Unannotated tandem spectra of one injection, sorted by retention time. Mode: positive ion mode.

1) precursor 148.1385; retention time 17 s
strong (>30%): 148.138 105.009 87.000 84.088 84.051
medium (5-30%): 146.036 128.026 123.019 118.043 110.015 100.030 96.994 82.022 68.991
weak (<5%): 142.040 101.015 100.120 87.049 85.090 85.057 61.020 60.090

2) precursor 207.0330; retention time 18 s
strong (>30%): 184.017 166.007
medium (5-30%): 202.031 199.995 195.039 186.015 185.020 182.987 182.001 177.031 176.000 168.005 164.972 163.979 163.000 118.041 100.029 84.968
weak (<5%): 201.010 200.981 197.039 196.043 190.999 187.025 174.987 167.007 164.995 147.999 146.975 137.054 135.041 122.069 120.989 119.024 101.013 98.983

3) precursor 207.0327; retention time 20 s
strong (>30%): 195.039 184.017 182.002 166.006
medium (5-30%): 207.030 202.022 200.995 199.996 197.043 196.042 186.017 185.022 182.986 177.031 176.003 174.976 173.990 168.031 168.003 166.991 164.997 163.994 163.000 157.004 156.981 149.035 137.052 135.003 131.025 117.010 116.993 105.010 102.977 87.003 84.967 84.088

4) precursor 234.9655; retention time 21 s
strong (>30%): 220.986 218.988 190.994 184.017 166.006 164.997 163.000 144.989 84.967
medium (5-30%): 234.965 219.990 202.028 200.980 192.992 191.996 186.015 182.004 181.011 176.943 172.984 163.999 158.933 154.976 153.015 151.050 149.036 147.018 135.004 131.024 129.006 126.980 119.025 116.993 108.969 101.014 98.983

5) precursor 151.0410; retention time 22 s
strong (>30%): 128.026 123.020 105.010 87.000
medium (5-30%): 146.036 135.037 129.026 125.017 118.041 110.015 107.008 106.011 100.031 96.995 88.997 88.001 82.021 68.990
weak (<5%): 147.038 124.022 110.040 101.032 69.991

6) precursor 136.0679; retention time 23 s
strong (>30%): 136.067 119.041
medium (5-30%): 120.042 110.041 109.058 94.047 93.052 92.031
weak (<5%): 121.046 107.055 91.062

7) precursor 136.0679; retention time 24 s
strong (>30%): 136.067 119.042
medium (5-30%): 120.042 110.041 94.047 93.052 92.031 91.061
weak (<5%): 121.045 109.055 107.056 100.032 82.047

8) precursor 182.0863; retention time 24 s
strong (>30%): 149.035 136.082 131.025 123.050 119.055 95.056 91.061
medium (5-30%): 172.051 154.041 151.033 150.037 147.050 133.023 132.026 118.071 113.015 107.056 105.051
weak (<5%): 177.028 171.031 165.061 163.997 162.999 159.020 138.996 137.085 136.030 135.096 124.055 123.009 115.012 109.072 103.060 96.054 92.064 77.047

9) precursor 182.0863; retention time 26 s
strong (>30%): 149.035 136.082 131.025 123.050 119.056 95.056 91.061
medium (5-30%): 154.041 151.035 150.037 147.049 133.021 118.072 113.014 109.071 107.056 105.051
weak (<5%): 172.051 165.062 163.996 157.008 148.046 137.084 136.032 135.099 132.025 124.054 123.009 120.059 114.015 103.060 100.031 96.058 92.064 82.021 77.046

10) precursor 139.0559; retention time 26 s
strong (>30%): 137.052 121.045 110.041 93.052
medium (5-30%): 139.057 120.043 119.041 105.052 95.066 94.051
weak (<5%): 123.060 122.047 111.042 103.061 96.073 92.031 82.048 81.051 67.038

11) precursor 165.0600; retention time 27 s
strong (>30%): 95.057 84.967
medium (5-30%): 157.005 154.991 153.046 150.058 149.050 138.998 135.038 131.024 124.056 123.051 120.986 119.057 119.024 105.050 103.063 102.976 96.062 91.062 77.046
weak (<5%): 137.035 121.050 120.088 120.065 118.043 113.013 106.047 84.090

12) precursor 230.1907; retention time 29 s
strong (>30%): 205.024 187.014 184.018 117.009 100.082
medium (5-30%): 230.190 228.144 207.023 206.026 189.013 188.015 186.082 179.028 177.029 169.002 166.009 159.019 151.030 150.036 149.034 147.119 143.024 142.092 135.020 133.041 131.025 123.021 119.009 118.009 116.076 114.099 105.010 99.000 98.983 86.999 84.088

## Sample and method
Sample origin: Mus musculus
MS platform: impact
Sample: extract: 50% methanol; time: day 49 post-infection; health: Chagas disease (infected); treatment: Trypanosoma cruzi infection (CL+Luc); latitude and longitude as deposited: 32.84 N, 117.26 W; infection phase: post; material: feces; method: LC-MS C18 positive ESI, maXis Impact
Keywords: Chagas, fecal, Trypanosoma cruzi
Repository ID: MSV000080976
